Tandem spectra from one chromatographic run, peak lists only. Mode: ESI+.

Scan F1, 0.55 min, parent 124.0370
+++ 30-100%: [124.0369]
+ 0-10%: [109.0144]

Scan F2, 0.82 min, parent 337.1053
+++ 30-100%: [337.1038]
++ 10-30%: [137.1448]
+ 0-10%: [84.9607, 101.0595, 136.9630, 173.1371, 187.1504, 228.0143, 236.9264, 312.9283, 335.0192]

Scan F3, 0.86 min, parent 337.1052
+++ 30-100%: [337.1066]
+ 0-10%: [119.0008, 151.0934, 190.0188, 225.1163, 242.0348, 246.1343, 277.1008, 290.9523, 291.0770, 299.0058]

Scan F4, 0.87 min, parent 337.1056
+++ 30-100%: [337.1037]
+ 0-10%: [116.9833, 184.0059, 194.0458, 196.9978, 208.0005, 229.0161, 249.0701, 260.9737, 263.0476, 291.0029, 299.1014, 331.2301, 335.1712]

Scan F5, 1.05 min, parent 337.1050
+++ 30-100%: [128.0411, 192.8402, 195.0973, 204.9586, 277.1365, 286.0338, 294.0098, 309.1020, 335.1887, 335.2639]

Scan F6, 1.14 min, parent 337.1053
+++ 30-100%: [337.1066]
+ 0-10%: [174.9947, 195.0785, 203.2304, 241.0219, 249.9121, 255.9516, 256.9566, 279.1607, 285.0416, 316.0158, 326.9223]

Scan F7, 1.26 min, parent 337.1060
+++ 30-100%: [337.1035]
++ 10-30%: [97.0995, 335.0876]
+ 0-10%: [154.9691, 193.9531, 236.9281, 282.9703, 289.0410, 295.8770, 328.2112, 335.2117, 335.3669]

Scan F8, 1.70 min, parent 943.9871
+++ 30-100%: [943.9927]
++ 10-30%: [153.0566, 727.9484, 864.0078]
+ 0-10%: [240.9493, 395.0310, 472.8123, 518.7526, 567.8173, 570.4524, 596.6552, 778.5956, 788.7106]

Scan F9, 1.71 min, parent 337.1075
+++ 30-100%: [337.1076]
++ 10-30%: [293.2058]
+ 0-10%: [124.0378, 132.9873, 255.9873, 264.9437]

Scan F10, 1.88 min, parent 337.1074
+++ 30-100%: [337.1051]
++ 10-30%: [335.1860]
+ 0-10%: [80.9484, 97.1028, 147.0023, 196.0179, 219.0138, 243.0735, 249.0973, 297.0474, 318.9211, 329.1692]

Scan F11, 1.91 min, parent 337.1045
+++ 30-100%: [337.1065]
++ 10-30%: [260.7824]
+ 0-10%: [97.1085, 182.9891, 243.0244, 247.9350, 295.0206]

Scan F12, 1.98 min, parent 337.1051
+++ 30-100%: [337.1077]
++ 10-30%: [262.9385]
+ 0-10%: [198.9190, 219.0295, 233.0790, 251.1169, 261.0449, 277.1062, 331.2155, 333.0576]

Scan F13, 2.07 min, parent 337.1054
+++ 30-100%: [337.1072]
+ 0-10%: [105.0335, 123.0372, 124.0424, 150.0995, 186.9892, 202.0084, 242.9822, 261.0098, 267.1080, 277.2061, 293.8770, 319.1944, 331.2293]

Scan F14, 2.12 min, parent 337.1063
+++ 30-100%: [337.1087]
++ 10-30%: [331.9407]
+ 0-10%: [140.9872, 236.9347, 243.0272, 272.9590, 280.9410, 288.9098, 295.9552, 312.9352, 331.2301, 335.1546]

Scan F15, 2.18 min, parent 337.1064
+++ 30-100%: [337.1074]
++ 10-30%: [335.2202]
+ 0-10%: [141.0495, 151.0960, 218.9970, 221.0173, 237.1114, 277.1331, 277.1770, 286.9579, 289.0340, 302.8546, 307.0630, 313.2171]

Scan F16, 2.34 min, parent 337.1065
+++ 30-100%: [337.1048]
++ 10-30%: [260.0459]
+ 0-10%: [83.0011, 121.0247, 131.0040, 193.9971, 196.9814, 273.8552, 299.0440, 320.9335, 331.2233, 335.1791]

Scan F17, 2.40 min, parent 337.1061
+++ 30-100%: [337.1049]
++ 10-30%: [231.0389]
+ 0-10%: [115.0734, 116.9834, 151.1461, 169.0734, 205.0006, 246.9441, 253.0721, 266.9537, 275.0801, 321.0685, 329.2066, 335.1820]

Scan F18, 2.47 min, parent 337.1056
+++ 30-100%: [337.1053]
++ 10-30%: [335.2263]
+ 0-10%: [85.0269, 113.0575, 169.0193, 216.0791, 219.0196, 235.9996, 253.0213, 275.9482, 294.9691, 300.2382, 308.9633, 335.1881]

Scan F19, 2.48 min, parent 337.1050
+++ 30-100%: [337.1030]
+ 0-10%: [178.0168, 195.0308, 259.0759, 262.9123, 271.8630, 277.0221, 279.0428, 281.0549, 312.8713, 334.6814]

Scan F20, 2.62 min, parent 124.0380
+++ 30-100%: [124.0369]
++ 10-30%: [79.0524]
+ 0-10%: [99.9458]

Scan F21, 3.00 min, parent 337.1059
+++ 30-100%: [337.1060]
++ 10-30%: [201.8619, 295.0192, 307.9947]
+ 0-10%: [115.0777, 140.0018, 203.0389, 224.9465, 237.1055, 242.0300, 268.2462, 306.9725, 317.0038, 335.2416]

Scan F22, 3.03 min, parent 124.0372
+++ 30-100%: [124.0388]
++ 10-30%: [90.9492, 108.9624, 113.0078, 113.0352, 113.9699]
+ 0-10%: [96.0442]

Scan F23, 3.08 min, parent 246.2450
+++ 30-100%: [246.2466]
++ 10-30%: [78.0668, 172.0415]
+ 0-10%: [126.9892, 165.0517, 228.2365, 229.2374]

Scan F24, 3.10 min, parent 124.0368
+++ 30-100%: [124.0387]
++ 10-30%: [99.9408]

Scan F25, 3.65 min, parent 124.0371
+++ 30-100%: [124.0388]
+ 0-10%: [108.9599]

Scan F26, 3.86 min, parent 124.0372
+++ 30-100%: [124.0379]
++ 10-30%: [100.0231, 107.0575, 122.0406]

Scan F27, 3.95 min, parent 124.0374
+++ 30-100%: [124.0371]
++ 10-30%: [109.1230]
+ 0-10%: [109.0275]

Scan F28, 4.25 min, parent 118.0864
+++ 30-100%: [118.0856]
+ 0-10%: [106.0322]

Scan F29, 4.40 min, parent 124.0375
+++ 30-100%: [124.0362]
++ 10-30%: [109.0324, 111.9994, 119.0196]

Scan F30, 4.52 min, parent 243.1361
+++ 30-100%: [243.1383]
++ 10-30%: [204.0215]
+ 0-10%: [95.0881, 102.0053, 169.0858, 178.0171, 193.0065, 195.9688, 195.9915, 201.0803, 203.0301, 203.9853, 215.0987, 218.0343]
